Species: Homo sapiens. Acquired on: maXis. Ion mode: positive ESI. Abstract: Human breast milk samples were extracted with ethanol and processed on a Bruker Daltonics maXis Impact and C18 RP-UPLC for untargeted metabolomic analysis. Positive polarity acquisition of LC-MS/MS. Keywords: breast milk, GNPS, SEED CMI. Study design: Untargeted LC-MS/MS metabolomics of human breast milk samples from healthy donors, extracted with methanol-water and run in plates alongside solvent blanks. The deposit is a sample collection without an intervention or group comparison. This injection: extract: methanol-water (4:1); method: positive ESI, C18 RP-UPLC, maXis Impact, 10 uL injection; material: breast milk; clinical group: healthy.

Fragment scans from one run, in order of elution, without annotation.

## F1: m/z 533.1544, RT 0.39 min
362.0962:999,
191.0378:385,
353.0904:384,
272.0637:380,
263.0594:215,
281.0697:176,
182.0331:150,
200.0428:128,
321.0482:118,
344.0855:92,
279.0389:83,
261.0267:62,
381.0705:54,
363.0967:54,
161.0310:52,
363.0610:43,
323.0776:39,
242.0551:35,
273.0650:30,
364.1007:27,
97.0295:25,
332.0864:24

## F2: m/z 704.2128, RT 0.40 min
365.1048:999,
362.0963:294,
163.0594:113,
366.1081:58,
325.1124:50,
353.0902:34,
145.0491:33,
272.0650:24,
363.0986:23,
281.0714:21

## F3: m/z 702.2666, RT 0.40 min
362.0960:999,
163.0592:554,
325.1130:200,
353.0909:163,
145.0488:162,
365.1054:132,
272.0654:81,
281.0718:63,
363.0978:59,
343.1221:49,
127.0396:46,
344.0863:35,
263.0592:34,
326.1165:32,
354.0931:28,
164.0619:25,
97.0278:21

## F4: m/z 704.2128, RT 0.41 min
365.1049:999,
362.0969:283,
163.0599:116,
366.1082:60,
353.0911:54,
325.1127:42,
145.0492:42,
281.0699:25,
272.0674:22,
363.1003:21

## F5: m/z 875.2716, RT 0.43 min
362.0964:999,
533.1530:117,
363.0998:71,
533.6543:50,
353.0954:35,
364.0930:26,
534.1588:20

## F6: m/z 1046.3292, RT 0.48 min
362.0958:999,
533.1535:467,
533.6560:187,
365.1047:176,
534.1620:97,
325.1115:66,
163.0597:60,
343.1245:53,
363.0992:48

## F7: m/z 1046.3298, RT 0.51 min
362.0964:999,
533.1561:469,
365.1044:176,
533.6570:166,
363.0956:93,
343.1237:73,
325.1099:65,
534.1513:48,
163.0595:40,
364.1011:24,
353.0913:23,
534.6578:21

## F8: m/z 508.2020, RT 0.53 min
166.0858:999,
120.0802:998,
365.1056:174,
121.0850:155,
149.0605:106,
167.0902:73,
103.0545:47,
131.0509:46,
107.0481:44,
204.0857:40,
104.0595:40,
279.0424:38,
163.0605:35,
186.0730:32,
136.1039:31,
145.0555:29,
261.0299:29,
85.0257:29,
168.0906:29,
138.0561:27,
164.0619:26,
269.0217:23

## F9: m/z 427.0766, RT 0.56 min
279.0388:999,
261.0304:671,
170.9958:252,
237.0264:168,
219.0202:167,
201.0062:153,
191.0370:113,
362.0956:107,
203.0220:105,
189.0063:103,
185.0068:102,
321.0511:100,
177.0056:96,
195.0222:84,
280.0379:79,
262.0238:74,
159.0096:73,
110.9720:71,
158.9957:57,
291.0515:55,
148.0189:52,
215.0083:52

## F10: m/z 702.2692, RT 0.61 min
362.0963:999,
163.0594:316,
365.1047:183,
325.1143:158,
353.0901:152,
145.0489:114,
272.0668:111,
343.1216:60,
281.0684:58,
363.1006:56,
344.0869:46,
263.0571:40,
164.0590:38,
127.0387:36,
332.0838:32,
191.0409:29,
91.0429:25,
200.0437:23

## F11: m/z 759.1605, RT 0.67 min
321.0487:999,
435.0584:679,
483.0999:611,
417.0447:575,
279.0366:471,
603.1375:392,
261.0267:383,
365.1032:227,
605.1392:182,
419.0448:176,
362.0932:170,
393.0640:145,
437.0551:142,
484.1046:119,
322.0515:113,
604.1523:108,
340.0212:104,
459.0855:79,
446.3015:78,
435.1631:77,
418.1481:70,
572.9117:70

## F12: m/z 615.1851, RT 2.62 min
337.1063:999,
301.0693:175,
338.1087:175,
374.9752:92,
306.0269:69,
204.0481:67,
302.0648:66,
467.7309:63,
529.0107:63,
311.0335:62,
401.0471:62,
400.9334:56,
336.3639:54,
533.1961:54,
518.0480:52,
395.9569:50,
338.9258:49,
520.9039:49

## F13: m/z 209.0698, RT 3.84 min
209.0687:999,
191.0599:155,
173.0462:115,
155.0345:102,
99.0142:78,
150.9299:70,
165.0914:65,
168.9755:61,
164.1535:59,
193.0957:52,
192.8907:51,
175.0351:50

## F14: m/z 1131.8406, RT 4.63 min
183.1479:999,
310.2126:766,
197.1284:526,
213.1598:504,
169.1333:453,
423.2957:441,
354.1796:434,
453.2468:419,
211.1425:411,
862.4818:400,
572.3293:399,
226.1182:397,
448.2311:386,
863.4785:358,
426.2328:347,
205.1184:327,
408.2215:326,
552.3174:314,
280.1632:313,
185.1641:302,
572.8335:300,
230.1127:236

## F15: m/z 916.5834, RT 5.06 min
226.1189:999,
183.1473:688,
211.1404:434,
624.3745:271,
354.1811:246,
323.1737:241,
129.1033:212,
453.2467:211,
115.0871:194,
226.1570:192,
197.1277:179,
511.2849:172,
507.2243:171,
245.1287:170,
198.1200:168,
181.0997:164,
555.3141:163,
205.1162:156,
448.2337:155,
422.2421:153,
157.0990:143,
730.0889:143

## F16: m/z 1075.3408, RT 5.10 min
226.1167:999,
183.1494:546,
436.2540:409,
211.1414:360,
327.1670:289,
470.2391:279,
226.1499:257,
453.2473:251,
631.3810:244,
444.2344:244,
198.1271:239,
753.4449:238,
354.1854:230,
598.2943:217,
311.2084:216,
129.1052:215,
323.1742:195,
339.1988:188,
484.7910:178,
474.2654:166,
552.3120:164,
493.2821:164

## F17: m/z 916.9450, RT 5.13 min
226.1172:999,
183.1490:552,
211.1448:473,
323.1711:312,
624.3718:308,
640.3773:258,
354.1772:255,
198.1225:245,
325.1848:234,
436.2540:228,
598.3026:213,
327.1658:213,
753.4465:204,
697.3702:191,
110.0713:189,
197.1288:178,
309.1545:178,
507.2221:174,
169.1322:173,
226.1568:163,
511.2903:160,
212.1440:150

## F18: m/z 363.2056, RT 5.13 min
237.1003:999,
219.0891:272,
201.0786:117,
238.1047:110,
183.0665:97,
255.1128:92,
363.2070:32,
239.1123:29,
227.0460:25,
220.0958:22

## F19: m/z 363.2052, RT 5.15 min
237.1004:999,
219.0896:245,
255.1114:114,
238.1054:100,
201.0803:78,
183.0689:77,
363.2034:29

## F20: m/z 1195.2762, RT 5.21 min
226.1169:999,
399.2237:668,
268.1297:602,
381.2134:561,
323.1682:349,
211.1413:297,
598.3021:286,
371.2248:250,
286.1405:247,
946.5350:235,
226.1500:233,
183.1463:216,
436.2543:212,
388.1654:205,
1144.6431:194,
1143.6487:188,
511.2893:184,
624.3671:180,
197.1285:177,
309.1539:173,
1060.9266:173,
426.2358:171

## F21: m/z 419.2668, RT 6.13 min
265.1314:999,
247.1210:715,
229.1106:174,
283.1432:122,
211.1001:104,
248.1238:83,
266.1358:64,
230.1166:46,
419.2686:31,
267.1339:27,
401.2628:23

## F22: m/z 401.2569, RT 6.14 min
265.1317:999,
247.1215:772,
229.1111:235,
211.1020:141,
283.1412:111,
266.1360:95,
249.1546:77,
248.1264:74,
325.1759:31,
230.1133:27,
245.1064:25,
205.0004:21,
309.1697:20

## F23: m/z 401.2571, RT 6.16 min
265.1328:999,
247.1188:679,
229.1104:351,
283.1424:238,
211.1022:190,
266.1386:163,
248.1233:125,
249.1516:110,
133.9669:90,
327.1786:85,
287.1742:81,
309.1729:75,
249.1267:73,
291.1574:60,
98.9774:55,
231.0846:54,
251.9037:50,
111.9943:46,
285.0587:46,
289.9470:46,
355.2084:46,
172.0005:43

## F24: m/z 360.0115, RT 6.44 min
275.1532:999,
293.1627:365,
239.1337:308,
257.1404:197,
149.0101:137,
294.1678:86,
312.1768:60,
212.0815:57,
332.9427:53,
260.0339:52,
341.2313:52,
297.2178:50,
314.1595:49,
319.1665:47,
205.0922:46,
311.9598:44,
105.0358:43,
186.0195:43,
223.0459:42,
244.9792:42,
130.9978:41,
179.0863:41

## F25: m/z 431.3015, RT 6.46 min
275.1530:999,
223.0488:829,
349.1926:718,
331.1794:664,
167.0239:586,
203.1109:523,
149.0104:364,
293.1635:282,
239.1328:236,
257.1445:233,
294.1960:212,
131.0017:183,
112.0279:153,
294.7002:120,
332.1785:112,
257.2120:100,
276.1510:98,
350.1906:94,
95.0851:89,
294.1628:89,
313.1694:82,
240.1381:76

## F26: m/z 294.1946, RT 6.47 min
275.1527:999,
149.0105:626,
167.0216:497,
257.1429:295,
131.0019:261,
239.1392:202,
276.1551:131,
98.9762:115,
112.0260:104,
112.9952:104,
223.0478:93,
93.0207:81,
137.0126:81,
258.2165:74,
100.9895:69,
95.1192:66,
277.1596:65,
279.1498:61,
190.0417:59,
185.0297:55,
182.0296:55,
168.0272:52

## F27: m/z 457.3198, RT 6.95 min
275.1524:999,
293.1623:403,
257.1417:220,
239.1325:160,
276.1570:121,
277.1868:55,
311.1737:54,
294.1664:51,
258.1456:27,
277.1566:23

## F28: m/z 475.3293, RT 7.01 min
275.1509:999,
293.1635:439,
257.1409:341,
239.1297:150,
276.1530:77,
258.1468:67,
294.1708:53,
311.1766:50,
116.9619:24,
261.0278:22,
339.2517:21,
211.0884:21,
237.1224:21,
427.0294:21,
350.2220:20

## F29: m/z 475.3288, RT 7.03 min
275.1520:999,
293.1622:345,
257.1407:290,
276.1544:187,
239.1299:179,
294.1664:95,
240.1301:47,
277.1567:30,
311.1766:28,
439.3085:25,
333.1436:21,
318.9788:21,
457.3308:21,
311.2189:21,
167.0326:20

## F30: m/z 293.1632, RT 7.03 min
275.1509:999,
293.1607:366,
257.1438:248,
276.1533:170,
239.1315:124,
251.9220:34,
181.0578:34,
177.0564:31,
270.1257:29,
165.0134:29,
240.1275:29,
197.0847:28,
84.9603:26,
227.0757:26,
251.0729:26,
191.1024:24,
219.0939:24,
231.0527:23,
133.0255:22,
162.0132:22,
227.9628:22
